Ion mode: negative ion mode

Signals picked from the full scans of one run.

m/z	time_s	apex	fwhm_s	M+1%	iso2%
190.030	240	4.5e1	4	-	-
734.151	240	3.9e1	3	-	-
372.055	240	2.7e1	4	-	-
841.324	241	5.4e1	2	-	-
813.329	241	4.9e1	3	-	-
784.132	241	1.4e1	4	-	-
959.330	241	6.1e0	5	-	-
492.104	242	5.0e1	5	-	-
153.094	242	3.8e1	3	-	-
161.048	242	3.8e1	4	-	-
829.321	242	3.2e1	3	-	-
101.026	242	1.6e1	2	-	-
102.947	242	1.2e1	3	-	-
990.256	242	8.4e0	5	-	-
195.072	242	3.0e1	4	-	-
552.188	242	2.5e1	4	-	-
532.130	242	2.0e1	3	-	-
193.053	243	6.3e1	4	-	-
650.100	243	4.3e1	4	-	-
422.054	243	2.2e1	5	-	-
974.376	243	1.7e1	5	-	-
977.366	243	1.1e1	6	-	-
339.117	243	4.8e1	2	-	-
457.041	243	7.1e0	4	-	-
460.132	244	2.2e1	3	-	-
183.018	245	1.6e1	16	-	-
162.985	245	1.3e1	6	-	-
134.992	245	1.2e1	6	-	-
118.994	245	9.1e0	5	-	-
747.252	246	2.9e1	5	-	-
218.879	246	6.1e0	6	-	-
146.942	246	1.5e1	3	-	-
681.247	246	1.0e1	5	-	-
863.247	247	8.1e0	7	-	-
102.954	247	2.6e1	6	-	-
262.861	248	1.0e1	3	-	-
553.197	248	9.1e0	2	-	-
101.944	248	7.1e0	5	-	-
267.095	249	5.3e1	4	-	-
667.223	249	1.5e1	5	-	-
